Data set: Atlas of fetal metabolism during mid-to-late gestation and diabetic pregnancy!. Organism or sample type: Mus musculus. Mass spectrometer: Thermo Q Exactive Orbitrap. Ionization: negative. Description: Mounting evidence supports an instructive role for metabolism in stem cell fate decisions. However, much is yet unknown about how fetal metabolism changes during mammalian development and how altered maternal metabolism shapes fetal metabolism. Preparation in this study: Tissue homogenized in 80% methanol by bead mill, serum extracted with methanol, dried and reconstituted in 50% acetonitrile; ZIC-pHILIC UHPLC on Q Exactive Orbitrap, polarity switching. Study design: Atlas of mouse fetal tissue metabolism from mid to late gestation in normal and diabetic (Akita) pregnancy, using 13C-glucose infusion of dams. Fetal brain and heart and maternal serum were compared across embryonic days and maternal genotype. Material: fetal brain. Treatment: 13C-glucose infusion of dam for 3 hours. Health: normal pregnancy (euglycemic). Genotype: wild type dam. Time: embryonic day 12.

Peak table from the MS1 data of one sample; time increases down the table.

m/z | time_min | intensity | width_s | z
288.0662 | 7.71 | 1.7e5 | 25 | -
264.1083 | 7.71 | 1.6e5 | 22 | -
119.0335 | 7.71 | 1.6e5 | 80 | -
444.1709 | 7.71 | 1.5e5 | 21 | -
263.0085 | 7.71 | 1.4e5 | 22 | -
292.0670 | 7.71 | 1.3e5 | 28 | 1
152.5332 | 7.71 | 1.0e5 | 22 | -
315.0800 | 7.71 | 9.0e4 | 18 | -
130.9996 | 7.71 | 8.5e4 | 12 | -
328.1271 | 7.71 | 7.6e4 | 21 | -
166.0166 | 7.71 | 6.9e4 | 25 | -
193.0343 | 7.71 | 5.3e4 | 34 | -
302.0984 | 7.71 | 5.1e4 | 12 | -
276.1095 | 7.71 | 4.4e4 | 21 | -
318.0898 | 7.71 | 3.4e4 | 24 | -
302.0541 | 7.71 | 2.6e4 | 12 | -
189.0395 | 7.71 | 2.4e4 | 37 | -
250.1442 | 7.71 | 2.1e4 | 62 | -
147.0417 | 7.76 | 2.2e5 | 9 | -
146.0242 | 7.76 | 2.0e5 | 15 | -
152.0007 | 7.76 | 1.5e5 | 21 | -
289.0697 | 7.76 | 1.4e5 | 25 | 1
96.9933 | 7.76 | 1.1e5 | 12 | -
182.9549 | 7.76 | 9.2e4 | 99 | -
191.0654 | 7.76 | 9.1e4 | 18 | -
170.0331 | 7.76 | 8.6e4 | 27 | -
146.0314 | 7.76 | 8.4e4 | 21 | -
291.0765 | 7.76 | 8.2e4 | 25 | -
317.0867 | 7.76 | 7.0e4 | 24 | -
489.1412 | 7.76 | 6.2e4 | 15 | -
192.0689 | 7.76 | 5.8e4 | 18 | -
341.1079 | 7.76 | 5.7e4 | 18 | -
301.1145 | 7.76 | 4.9e4 | 15 | -
294.0741 | 7.76 | 4.3e4 | 21 | -
144.0653 | 7.76 | 4.1e4 | 21 | -
214.1312 | 7.76 | 3.8e4 | 15 | -
357.1329 | 7.76 | 3.4e4 | 30 | -
127.9972 | 7.76 | 3.1e4 | 43 | -
313.0033 | 7.76 | 2.2e4 | 12 | -
148.0045 | 7.81 | 1.6e5 | 21 | -
293.0985 | 7.81 | 1.4e5 | 18 | -
148.0462 | 7.81 | 1.4e5 | 21 | -
147.0019 | 7.81 | 1.1e5 | 15 | -
295.1048 | 7.81 | 1.0e5 | 21 | -
294.1014 | 7.81 | 9.8e4 | 18 | -
361.1007 | 7.81 | 8.4e4 | 18 | -
182.9731 | 7.81 | 7.8e4 | 25 | -
278.0512 | 7.81 | 6.5e4 | 59 | -
479.1735 | 7.81 | 6.1e4 | 18 | -
477.1670 | 7.81 | 5.9e4 | 18 | -
316.0833 | 7.81 | 4.8e4 | 21 | -
177.0303 | 7.81 | 4.8e4 | 15 | -
469.1248 | 7.81 | 4.8e4 | 12 | -
149.0073 | 7.81 | 4.5e4 | 18 | -
544.1659 | 7.81 | 4.5e4 | 15 | -
93.0163 | 7.81 | 2.5e4 | 34 | -
246.9608 | 7.81 | 2.5e4 | 75 | -
150.1069 | 7.81 | 2.0e4 | 15 | -
244.0686 | 7.87 | 2.2e5 | 18 | -
96.9434 | 7.87 | 1.7e5 | 21 | -
243.9594 | 7.87 | 1.7e5 | 21 | -
226.0476 | 7.87 | 1.4e5 | 21 | -
659.2295 | 7.87 | 1.3e5 | 21 | -
105.0646 | 7.87 | 1.2e5 | 21 | -
478.1702 | 7.87 | 1.1e5 | 18 | -
476.1637 | 7.87 | 9.8e4 | 18 | -
200.0553 | 7.87 | 7.4e4 | 25 | -
296.1080 | 7.87 | 7.4e4 | 18 | -
107.0439 | 7.87 | 6.7e4 | 24 | -
204.0503 | 7.87 | 6.3e4 | 25 | -
96.9813 | 7.87 | 5.8e4 | 24 | -
244.1120 | 7.87 | 5.5e4 | 21 | -
349.1192 | 7.87 | 4.7e4 | 24 | -
267.0733 | 7.87 | 4.0e4 | 24 | -
480.1765 | 7.87 | 3.3e4 | 12 | -
281.0608 | 7.87 | 3.3e4 | 37 | -
184.0003 | 7.87 | 3.2e4 | 18 | -
72.0076 | 7.87 | 3.2e4 | 18 | -
247.0927 | 7.87 | 3.2e4 | 27 | -
201.0587 | 7.87 | 2.9e4 | 12 | -
159.0651 | 7.87 | 2.6e4 | 30 | -
214.0139 | 7.87 | 2.6e4 | 21 | -
202.0023 | 7.87 | 2.4e4 | 21 | -
140.0103 | 7.87 | 2.2e4 | 12 | -
168.0266 | 7.92 | 2.0e5 | 30 | -
548.1895 | 7.92 | 1.9e5 | 18 | 1
146.0209 | 7.92 | 1.6e5 | 12 | -
147.0950 | 7.92 | 1.5e5 | 21 | -
661.2360 | 7.92 | 1.3e5 | 21 | 1
294.0504 | 7.92 | 1.3e5 | 18 | -
146.0350 | 7.92 | 1.3e5 | 15 | -
245.0557 | 7.92 | 1.1e5 | 24 | -
660.2328 | 7.92 | 1.1e5 | 15 | -
695.2424 | 7.92 | 1.1e5 | 21 | 1
154.0259 | 7.92 | 1.0e5 | 24 | -
148.0022 | 7.92 | 8.8e4 | 37 | -
242.0790 | 7.92 | 8.7e4 | 18 | -
512.1763 | 7.92 | 7.3e4 | 18 | -
169.0298 | 7.92 | 6.9e4 | 27 | -
138.9788 | 7.92 | 6.5e4 | 12 | -
